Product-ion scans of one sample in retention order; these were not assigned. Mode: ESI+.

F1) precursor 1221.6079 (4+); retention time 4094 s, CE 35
878.1154 16
878.9786 10
978.0845 33
979.2576 14
989.9707 33
991.1162 9
1090.0490 100
1090.8820 11
1168.1658 10
1179.9601 15
1274.6101 16
1285.2125 11
1304.5955 22
1305.2175 10
1363.5037 20
1369.8575 38
1380.5646 12
1407.5695 25
1473.7471 17
1485.2850 22
1491.1023 98
1561.0062 15

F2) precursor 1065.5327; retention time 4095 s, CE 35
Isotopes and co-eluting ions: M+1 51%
389.2208 2
441.6805 1
519.1559 1
793.5920 1
807.3026 1
813.4507 1
853.2960 1
867.3689 3
899.1610 2
917.0986 2
921.4702 4
935.5095 6
961.4700 2
1003.6744 1
1011.2019 3
1029.2539 39
1033.5188 2
1047.2390 100

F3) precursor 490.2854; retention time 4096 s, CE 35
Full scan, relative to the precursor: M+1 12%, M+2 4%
146.9950 2
235.0407 2
277.0786 1
365.1343 100
453.2483 2
454.2382 2
454.9409 2
472.4102 2
473.2678 1

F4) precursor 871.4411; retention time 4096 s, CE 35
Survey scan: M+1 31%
585.3528 1
587.3760 5
619.3495 19
673.5284 3
691.4548 11
709.2847 100
733.1560 3
751.4022 2
799.3715 1
816.9007 1
817.5150 3
835.4376 5
853.2515 3

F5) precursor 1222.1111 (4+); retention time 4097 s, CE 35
766.2837 19
799.4644 12
867.6155 15
877.9327 33
889.9969 19
978.0509 42
990.0116 85
991.1279 20
1090.0872 100
1091.1836 33
1126.1260 13
1265.0972 15
1268.0227 24
1276.1956 14
1306.8774 18
1363.6008 18
1370.1315 26
1407.3596 40
1428.0953 20
1484.2567 21
1490.7018 40
1492.5970 20

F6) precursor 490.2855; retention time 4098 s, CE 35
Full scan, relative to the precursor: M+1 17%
147.0258 2
234.9004 2
365.1305 100
412.3807 1
454.4681 3
472.2648 5
473.1253 4

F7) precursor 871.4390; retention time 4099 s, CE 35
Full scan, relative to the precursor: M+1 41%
587.3110 5
619.3487 12
629.4896 1
691.3821 11
709.3754 100
733.3671 2
751.2128 2
781.5010 2
799.4738 2
817.3364 4
835.5190 4
853.1895 3

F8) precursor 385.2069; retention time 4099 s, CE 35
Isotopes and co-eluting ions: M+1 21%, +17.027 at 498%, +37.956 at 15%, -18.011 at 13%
144.9762 7
177.1587 7
181.1058 12
191.1046 7
209.2185 8
223.0290 8
225.0522 11
264.9760 8
269.2439 8
284.3391 12
297.0752 11
311.2051 34
323.0120 19
325.3527 7
327.3516 17
340.3133 19
345.6924 14
349.2266 13
357.2172 8
367.3359 100
369.1935 8
371.2829 7

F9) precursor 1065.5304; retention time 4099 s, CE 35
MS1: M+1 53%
311.0876 1
772.4744 2
849.3556 2
899.5894 2
907.1873 1
910.9086 2
933.5509 5
961.3916 7
1011.3990 3
1029.4119 31
1046.7457 21
1047.3717 100

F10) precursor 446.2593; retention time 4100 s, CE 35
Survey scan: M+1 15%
227.2525 3
288.0975 3
296.2701 6
321.1312 100
327.0659 3
338.9232 4
340.6573 3
365.1478 2
371.8955 2
384.3389 8
385.2595 2
393.1928 2
396.8821 2
404.4369 5
411.1518 5
413.4876 2
415.2567 2
419.3652 3
419.9808 3
427.2636 8
428.2766 30
429.0343 34

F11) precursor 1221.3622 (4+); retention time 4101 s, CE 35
413.2234 11
729.2899 12
778.0198 17
877.9425 39
977.8872 27
989.8630 65
990.9464 25
1089.9191 60
1090.8770 19
1175.9011 11
1268.7740 19
1274.8142 46
1275.4230 17
1320.9636 11
1369.8654 42
1407.6237 21
1408.5897 23
1441.9207 41
1485.4824 55
1491.2577 100
1568.8629 19
1817.8944 16

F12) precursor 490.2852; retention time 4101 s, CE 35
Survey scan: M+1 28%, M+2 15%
146.9837 3
235.0507 3
365.0982 100
448.9128 1
454.1821 2
454.8217 4
472.4835 7
473.2515 2

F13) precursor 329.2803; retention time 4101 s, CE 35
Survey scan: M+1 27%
97.1217 2
114.9925 2
174.8093 2
176.9982 4
196.9855 5
215.2060 4
219.2346 3
229.0315 2
251.0199 10
252.9198 22
255.0259 8
269.2399 5
270.1628 17
283.2596 10
287.0468 4
287.8461 8
293.2173 9
297.1699 5
311.3113 100
312.0342 4
312.7523 2
314.1880 3

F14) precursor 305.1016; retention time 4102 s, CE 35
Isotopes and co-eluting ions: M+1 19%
202.9968 100
287.0354 3
288.0347 1

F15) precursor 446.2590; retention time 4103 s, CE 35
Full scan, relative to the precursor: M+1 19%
129.0696 2
169.0052 2
177.0245 3
193.0360 3
196.8151 2
232.8171 3
264.7900 4
309.3274 2
321.1015 100
323.1269 2
340.8126 2
369.0746 2
378.1062 2
382.9901 3
384.3196 4
400.3047 3
404.2205 2
409.2109 3
410.7263 31
427.5013 15
429.3110 40
431.2051 7

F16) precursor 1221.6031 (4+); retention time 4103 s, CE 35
413.1726 9
575.3551 15
661.4420 10
958.9962 8
977.6863 41
989.9451 24
1089.9918 64
1091.0190 23
1241.6897 8
1262.4471 11
1268.6558 11
1274.5951 10
1369.9437 11
1408.1571 15
1428.8787 15
1431.7823 10
1442.0558 32
1464.6375 14
1491.2025 100
1491.8823 8
1603.2128 8
1801.2467 10

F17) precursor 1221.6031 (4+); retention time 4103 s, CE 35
656.1219 11
878.0955 15
977.9442 36
990.0166 19
1089.9117 64
1091.1981 40
1168.1483 13
1177.0378 20
1200.7085 10
1269.2100 26
1272.4169 11
1275.0890 49
1408.6156 97
1437.1591 13
1442.6978 36
1474.1749 15
1476.1547 15
1486.0377 69
1491.4773 100
1492.1716 49
1573.5621 24
1743.6469 11

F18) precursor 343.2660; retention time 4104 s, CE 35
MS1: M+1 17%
247.1790 1
254.8890 1
282.2663 1
307.2299 5
314.3406 15
325.2892 100

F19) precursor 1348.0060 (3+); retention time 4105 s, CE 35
627.6145 7
628.9442 26
776.8094 25
1045.1492 11
1062.8177 7
1089.3337 15
1090.8768 15
1091.6731 12
1138.7307 14
1139.6370 12
1141.5023 13
1177.1992 16
1277.0851 19
1383.2927 85
1432.9012 45
1433.8013 24
1490.0380 100
1490.7957 86
1633.2675 78
1633.9220 25
1634.5709 20
1707.6937 10

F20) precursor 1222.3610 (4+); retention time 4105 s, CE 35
413.4668 14
563.8918 6
877.9169 8
957.9695 7
978.0697 8
989.8842 46
1063.5194 7
1090.0660 67
1091.0616 14
1170.6345 7
1176.1685 8
1268.7188 14
1274.6013 16
1275.2246 7
1441.9961 6
1465.6376 7
1471.2640 12
1485.4984 12
1486.8834 7
1491.2340 100
1531.0377 9
1618.7069 8

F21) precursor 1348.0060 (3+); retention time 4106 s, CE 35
629.2018 5
776.3228 7
777.1331 14
875.2032 5
1016.9482 6
1045.1467 18
1090.9990 19
1138.7378 6
1176.1755 5
1177.3735 9
1178.4148 6
1227.2878 9
1277.1716 18
1382.5636 7
1383.6711 50
1432.8833 20
1433.7600 53
1490.4763 100
1491.2968 32
1492.3741 5
1633.6714 73
1634.4313 14

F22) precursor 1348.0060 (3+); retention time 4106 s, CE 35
608.0401 6
611.2928 8
775.9431 10
777.1570 19
1044.9858 10
1063.5939 13
1225.3057 7
1227.2043 12
1260.1896 11
1276.0364 18
1277.3657 15
1382.5212 80
1383.3076 40
1432.6031 64
1434.2316 9
1481.6954 8
1489.1156 24
1489.7351 51
1490.6122 25
1632.4875 100
1633.4755 27
1635.2915 11

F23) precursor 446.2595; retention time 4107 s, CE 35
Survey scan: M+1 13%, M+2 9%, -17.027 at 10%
177.0430 4
188.2365 4
191.0330 3
194.2320 5
213.2046 5
263.8549 4
269.9150 4
273.2454 7
296.3141 8
321.0608 100
338.9391 4
341.1052 3
351.3888 5
379.3524 8
384.4643 13
386.2889 6
397.6550 3
399.9218 12
400.9004 5
405.2973 3
428.5040 45
429.2365 63

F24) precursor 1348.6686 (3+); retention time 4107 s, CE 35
513.1783 6
611.0426 6
777.0652 27
1027.0560 5
1044.2161 8
1045.1411 16
1062.1044 6
1138.2896 5
1176.8877 6
1276.1360 6
1276.8822 5
1277.7400 13
1382.9290 45
1383.7212 18
1384.6649 8
1433.1312 54
1490.0056 100
1490.7997 28
1491.4711 5
1624.0148 9
1633.0852 47
1633.9132 19

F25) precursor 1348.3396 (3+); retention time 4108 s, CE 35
776.3895 7
777.2912 18
913.6348 10
1044.2172 9
1045.4656 8
1090.6511 16
1138.3555 15
1226.7841 15
1275.7427 17
1277.2748 9
1382.8566 47
1383.7156 13
1432.7598 20
1433.3812 13
1441.8401 8
1489.7802 100
1490.7302 33
1583.9447 8
1585.3036 12
1632.5431 52
1633.3583 14
1764.8771 12

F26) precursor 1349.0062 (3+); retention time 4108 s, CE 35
628.8484 7
776.9694 21
1043.9166 9
1045.1351 36
1138.8782 12
1176.1165 5
1177.1443 10
1198.2998 9
1276.6770 12
1277.5178 20
1278.4698 5
1383.0188 19
1383.8386 61
1432.7461 7
1433.7897 41
1490.3179 100
1491.0774 46
1632.9761 13
1633.6936 94
1634.6182 16
1707.6686 6
1765.9303 9

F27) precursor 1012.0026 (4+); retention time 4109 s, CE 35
638.6759 32
765.6197 25
779.0795 15
786.0847 22
814.5277 15
849.5312 16
880.8773 23
940.7631 15
995.8984 20
1018.2832 16
1039.1389 15
1089.3679 43
1091.5229 42
1092.3069 22
1138.8555 23
1142.0198 88
1177.4705 58
1227.3621 100
1268.7013 33
1278.0237 31
1383.1426 25
1383.9623 32

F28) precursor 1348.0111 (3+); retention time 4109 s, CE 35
513.0117 9
713.7252 10
759.2949 9
776.1927 16
777.1567 12
857.4089 8
946.4055 12
1044.3442 13
1088.8062 7
1176.3889 12
1184.0077 6
1226.2075 14
1227.3242 13
1254.4922 5
1277.4236 7
1382.2690 12
1432.8182 40
1489.5580 100
1490.2823 16
1632.3523 32
1633.2262 21
1634.1095 8

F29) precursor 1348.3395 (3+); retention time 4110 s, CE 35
629.1178 8
776.3456 14
777.2367 10
1043.4323 9
1045.2351 9
1091.6027 11
1138.5347 11
1176.4624 14
1177.2803 13
1226.7524 8
1276.3323 12
1382.6631 58
1383.3052 34
1432.5028 64
1433.3929 44
1434.7314 7
1489.0099 7
1489.6285 100
1490.2823 90
1632.6267 85
1633.2306 23
1633.9520 10

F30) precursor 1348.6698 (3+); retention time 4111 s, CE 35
611.0629 9
776.3613 21
777.1023 11
1044.2321 21
1045.0356 8
1062.9186 6
1138.3665 7
1177.4153 9
1198.1888 11
1227.5579 9
1276.2600 7
1276.8989 7
1277.6787 11
1383.0000 50
1383.6980 17
1433.0155 50
1433.7982 28
1489.4923 33
1490.3340 100
1633.0226 94
1633.8766 9
1634.5350 10

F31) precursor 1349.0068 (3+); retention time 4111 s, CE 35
776.0419 8
777.0027 19
1044.1223 8
1045.0510 15
1045.7576 9
1091.6403 11
1176.3296 8
1177.5118 9
1178.3433 6
1227.1216 7
1228.0686 9
1276.4872 6
1277.3210 18
1383.1425 35
1383.9202 47
1433.1361 23
1433.7396 32
1490.0692 71
1490.7726 83
1491.7679 8
1633.0166 24
1633.7313 100

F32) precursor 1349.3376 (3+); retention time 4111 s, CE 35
629.1725 10
776.2448 6
777.0693 10
1045.2861 15
1046.1199 5
1063.2856 5
1092.1705 9
1176.5535 7
1198.8860 10
1227.2212 17
1227.9257 9
1277.0371 14
1383.3605 26
1384.1337 45
1434.0411 39
1435.0907 6
1490.4690 63
1491.2377 100
1492.3326 13
1633.0800 9
1634.1345 90
1634.9529 12

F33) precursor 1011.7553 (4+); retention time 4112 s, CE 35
629.0558 38
667.8712 25
785.9047 30
813.6367 35
849.4218 47
881.7615 52
921.6571 31
931.1858 27
960.4009 28
994.2274 48
1045.5232 61
1083.6907 53
1089.1776 57
1091.2126 67
1092.5005 52
1138.7593 36
1140.5123 42
1141.3911 65
1177.3545 75
1227.1584 100
1229.3311 25
1383.1193 37

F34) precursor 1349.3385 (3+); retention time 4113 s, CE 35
628.9675 6
777.2534 6
1044.7587 11
1045.6940 12
1046.3738 8
1090.1724 10
1091.2869 5
1139.1230 12
1177.8169 10
1227.8724 6
1277.1464 17
1278.2166 12
1382.6864 7
1383.5402 28
1384.2682 49
1433.0868 6
1433.9122 67
1435.1503 8
1490.5387 60
1491.3772 62
1633.9115 100
1634.9030 6

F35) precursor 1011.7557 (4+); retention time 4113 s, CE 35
513.4459 26
581.1244 21
701.0997 49
736.2341 29
823.8064 20
862.8909 35
877.2170 34
922.7834 23
993.2175 21
1089.1899 60
1089.8503 41
1091.0911 100
1091.8779 43
1139.0237 34
1141.0299 44
1177.4270 52
1198.5516 84
1227.9695 75
1248.5630 27
1260.7843 27
1448.3490 24
1491.4313 32

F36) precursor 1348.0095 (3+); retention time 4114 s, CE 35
777.1456 4
787.8607 21
949.7167 5
967.4036 17
1043.8091 6
1045.2747 21
1082.0745 8
1138.0110 7
1146.4781 5
1198.1711 10
1226.3142 8
1258.7629 6
1277.0514 5
1320.6716 8
1382.0469 24
1431.9994 4
1432.6089 23
1489.3676 100
1490.6185 15
1632.7692 48
1633.5787 41
1862.5867 6

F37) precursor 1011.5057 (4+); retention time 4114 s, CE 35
495.2616 59
669.0919 21
682.0563 20
770.7633 18
773.5620 22
786.3802 26
848.2125 38
877.2301 34
921.7965 52
940.3744 23
993.4802 49
1017.1293 19
1090.3213 25
1091.4844 19
1138.6312 44
1158.7949 19
1177.0383 100
1177.8070 32
1226.4050 21
1258.9246 26
1382.7057 38
1383.3475 38

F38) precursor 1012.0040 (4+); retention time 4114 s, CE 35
629.0312 13
777.8521 32
785.7620 12
849.3265 23
873.6445 19
913.2535 11
922.4181 61
956.2722 28
993.9490 16
1089.0127 22
1089.6477 14
1091.3676 100
1092.0138 21
1094.2550 12
1138.6809 22
1141.3003 38
1172.1807 17
1177.5536 55
1226.9054 59
1227.8108 40
1239.5752 10
1383.5049 18

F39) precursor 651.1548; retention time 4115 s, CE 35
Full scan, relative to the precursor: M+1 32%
271.1030 100
403.2258 2
433.0112 5
475.1734 3
519.1511 62
565.1797 5
633.0499 2

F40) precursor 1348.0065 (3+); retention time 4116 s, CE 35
777.5462 15
803.5511 19
805.7415 20
1044.6980 18
1046.2240 36
1062.9709 17
1140.8970 39
1176.4546 16
1178.1827 14
1226.4791 17
1276.2966 20
1381.6816 22
1383.2842 47
1432.8013 59
1489.1823 100
1489.9196 75
1491.9386 27
1631.8510 32
1632.6562 53
1633.4061 24
1655.3573 18
1764.0438 26

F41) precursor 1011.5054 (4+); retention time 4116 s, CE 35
597.7063 19
699.8120 17
776.3049 17
810.8610 16
922.1620 44
925.5242 21
948.5544 22
957.3250 19
962.7065 16
992.6345 58
1062.8528 19
1077.4470 22
1088.8531 62
1090.1960 100
1091.1320 69
1093.4396 18
1095.4565 51
1139.0245 27
1140.9736 20
1226.8942 41
1227.8184 18
1382.5544 41

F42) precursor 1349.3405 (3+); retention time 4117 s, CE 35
777.0178 15
1044.2612 5
1045.3158 13
1138.9023 8
1177.0179 8
1178.0579 6
1228.0591 10
1277.3533 8
1278.4292 10
1383.5941 43
1384.2274 21
1384.8678 6
1433.1791 10
1433.7880 28
1434.5597 12
1489.7277 9
1490.8887 100
1491.8002 11
1633.5845 45
1634.2850 32
1634.9867 7
1766.2230 6

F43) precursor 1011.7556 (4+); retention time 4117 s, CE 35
311.0885 23
319.3656 18
627.6766 11
630.2476 14
685.4626 11
849.3639 25
871.4949 12
922.4534 50
930.5309 13
993.8347 16
1090.0029 19
1090.8258 10
1091.5127 23
1138.7620 12
1141.3523 21
1177.2308 69
1182.5623 14
1226.9631 100
1227.6733 13
1260.6167 20
1277.5356 17
1382.6254 46

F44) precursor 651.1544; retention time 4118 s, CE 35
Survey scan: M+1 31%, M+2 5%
271.0309 100
403.2426 3
433.0496 5
475.2508 3
501.1434 1
519.0701 65
565.0190 5
633.1927 1

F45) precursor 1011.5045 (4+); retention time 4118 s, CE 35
329.6641 21
575.4592 18
591.3906 16
611.4139 24
627.2284 16
628.7633 41
818.0822 16
845.2257 17
849.7086 21
877.4043 18
922.5399 19
957.0930 18
987.8759 43
1017.3679 58
1082.1099 25
1090.9175 57
1138.6429 43
1139.3140 39
1177.0338 36
1227.0973 51
1383.6196 100
1385.0380 23

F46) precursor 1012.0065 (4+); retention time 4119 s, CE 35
629.2407 26
815.6760 23
922.4686 24
930.6046 25
963.6570 17
993.4097 16
1045.3700 20
1089.4196 39
1090.4241 19
1091.4852 100
1138.8806 37
1141.3335 40
1177.2896 82
1177.8920 27
1178.9387 39
1198.7485 23
1226.6443 29
1227.6000 55
1260.8909 15
1383.6215 32
1384.3628 21
1490.8127 16

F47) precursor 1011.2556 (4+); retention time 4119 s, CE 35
484.2315 16
571.8293 42
665.1874 70
698.4226 35
700.2999 21
705.3496 30
716.3979 35
725.7886 18
758.2333 70
847.3021 100
848.2052 70
849.2413 73
880.2184 21
924.8419 47
967.3431 17
992.4690 16
1090.4264 20
1176.3318 34
1179.7258 25
1225.9059 63
1275.8108 40
1489.8975 38

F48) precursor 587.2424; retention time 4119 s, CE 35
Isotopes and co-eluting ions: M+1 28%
211.0020 4
239.2436 2
255.2340 2
257.2725 1
271.2617 4
273.2651 1
287.1033 1
299.1034 100
300.1609 5
301.2050 9
463.4054 1
514.3403 2
525.3946 1
527.3545 1
542.6849 2
543.3372 5
551.1924 1
559.4273 1
568.4241 2
569.2841 22
570.2925 2

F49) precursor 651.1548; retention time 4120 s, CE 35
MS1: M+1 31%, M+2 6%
271.0429 100
403.1808 2
433.1646 4
475.1047 3
501.0966 1
519.1312 54
565.0574 5
633.0600 1

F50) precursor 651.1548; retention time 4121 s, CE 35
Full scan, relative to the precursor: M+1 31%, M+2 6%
271.0751 100
272.0776 93
313.3510 1
314.2704 2
403.1062 1
433.0803 3
434.1239 5
475.1157 2
476.1179 4
502.2356 3
519.2327 34
520.2047 80
565.3121 2
566.0402 9
608.1486 1
634.2330 2
634.9285 1

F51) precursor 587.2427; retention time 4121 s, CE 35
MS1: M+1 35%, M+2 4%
211.1432 3
225.1548 1
238.9557 2
255.2146 2
271.1120 6
273.1127 1
281.0661 2
289.1702 1
298.0112 6
299.1464 100
300.2644 6
301.1100 10
513.2414 1
514.2857 2
527.1362 2
528.2972 1
542.5460 2
543.4340 4
559.3658 3
568.3783 3
569.3135 20
570.3143 2

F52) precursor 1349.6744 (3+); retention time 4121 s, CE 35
776.5826 7
777.2099 17
1045.1478 18
1046.1750 9
1092.0203 9
1129.2275 10
1172.3290 9
1177.6527 11
1278.2622 12
1383.5918 63
1384.5747 82
1433.8783 32
1434.9681 21
1490.9570 73
1491.7902 100
1584.9872 10
1618.9813 14
1632.8558 9
1634.1609 62
1634.7834 29
1635.7922 7
1766.2291 9

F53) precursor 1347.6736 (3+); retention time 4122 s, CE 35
778.0225 13
805.4729 28
1044.1962 12
1276.1875 13
1277.2902 27
1303.4812 66
1382.4471 44
1397.1393 41
1407.3837 21
1488.0753 18
1489.2418 100
1539.2000 82
1567.0902 18
1623.7469 28
1631.6110 30
1632.4991 46
1634.0276 49
1760.1526 36
1772.4558 47

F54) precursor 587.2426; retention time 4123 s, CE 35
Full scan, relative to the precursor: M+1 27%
211.1817 2
239.2266 2
255.2041 2
271.2223 4
273.2394 1
299.0519 100
300.1484 4
301.2186 9
514.3813 1
527.2545 1
542.3870 1
543.4286 4
559.2751 1
568.2020 3
569.2341 18
570.4017 1

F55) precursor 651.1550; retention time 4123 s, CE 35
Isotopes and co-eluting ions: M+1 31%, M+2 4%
271.0500 100
272.1059 90
313.2142 2
314.3860 1
403.2094 2
404.1654 4
433.1285 3
434.0465 9
475.0179 1
476.2201 6
501.5581 2
519.2446 35
520.1703 82
565.4136 4
566.2533 9
633.2803 1
634.6183 2

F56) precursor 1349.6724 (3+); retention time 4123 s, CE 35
776.7177 15
777.6250 14
1045.0375 18
1091.8696 9
1139.6497 25
1176.8740 7
1227.6106 8
1228.9319 14
1262.2986 7
1277.9971 6
1278.6885 11
1383.7676 25
1384.5157 17
1433.4082 15
1434.4088 41
1435.4052 8
1491.2074 100
1492.0463 44
1634.1610 70
1634.9448 46
1635.6675 8
1766.8351 6

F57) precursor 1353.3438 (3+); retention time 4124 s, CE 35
629.0281 62
794.3665 31
946.6007 43
973.3799 39
988.4293 76
1046.1975 57
1068.1541 68
1235.6348 100
1253.5900 43
1273.9133 49
1294.0544 59
1335.4434 64
1383.7933 60
1391.8989 57
1433.7330 80
1436.7445 61
1498.8824 38
1507.7123 34
1588.8776 38
1632.0046 75
1634.7301 48
1861.3414 75

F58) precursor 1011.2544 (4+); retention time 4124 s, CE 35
311.1376 5
327.2117 13
519.3425 21
555.1063 13
569.2743 6
637.4734 16
699.3903 11
700.1613 10
766.4387 30
796.6965 55
848.1385 100
849.4397 23
870.9282 17
934.0483 13
934.6793 9
993.5142 19
1088.6561 23
1157.5059 22
1176.4609 58
1196.7970 36
1226.5608 54

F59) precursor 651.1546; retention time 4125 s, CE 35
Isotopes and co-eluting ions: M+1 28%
271.0164 100
272.0346 82
345.2338 1
368.1857 1
404.2976 2
432.9021 3
434.1452 6
476.1872 3
502.2768 2
519.2167 37
520.0753 78
564.9686 4
566.1363 7
608.1909 2
631.0098 1
633.2624 2
634.3093 2

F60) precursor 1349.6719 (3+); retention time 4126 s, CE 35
777.1282 14
1045.4038 38
1046.3665 7
1062.8062 7
1078.1079 8
1090.2625 7
1091.8347 12
1133.7101 7
1177.0673 8
1178.5350 12
1228.1792 8
1277.3411 11
1383.8979 64
1384.7758 47
1434.1195 41
1434.8850 14
1490.7531 61
1491.5311 100
1492.3464 20
1633.9951 40
1634.7628 41
1635.3884 10

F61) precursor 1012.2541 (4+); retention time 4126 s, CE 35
585.0969 19
753.4394 13
777.0195 17
873.5990 14
922.8220 24
932.1622 22
976.4202 24
1085.5995 16
1089.7864 71
1091.7040 100
1141.6219 52
1142.3188 24
1177.5012 17
1178.1085 60
1179.6899 19
1187.6531 20
1214.2778 23
1226.7787 71
1227.4103 79
1383.4891 26
1384.1656 27
1935.8885 15

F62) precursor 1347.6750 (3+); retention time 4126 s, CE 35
529.4132 33
747.3129 38
775.9605 38
958.5707 25
1090.4978 59
1249.2893 22
1258.6064 14
1261.1809 57
1275.3442 28
1278.2996 29
1381.1187 47
1381.9038 69
1432.7809 29
1488.4972 80
1489.1613 70
1489.9889 61
1621.7850 73
1623.8134 100
1725.7689 70

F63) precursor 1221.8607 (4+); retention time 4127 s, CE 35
565.5060 9
667.0299 9
736.0918 7
766.5829 9
877.9708 44
978.1224 24
978.9727 7
979.8984 8
990.0801 56
991.1432 11
1045.1135 8
1064.5840 16
1070.0637 15
1090.0081 85
1091.1024 21
1117.3640 6
1203.7220 6
1249.8898 7
1273.8049 23
1274.6404 8
1413.1595 9
1491.5284 100

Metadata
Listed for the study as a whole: Petroselinum crispum, blank sample
Mass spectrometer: LTQ-FT (Thermo Fisher Scientific)
Sample: organism: Petroselinum crispum; treatment: greenhouse grown, 15N labeled; tissue: shoot; cultivar: Paramount
Study: LC-MS analysis of parsley
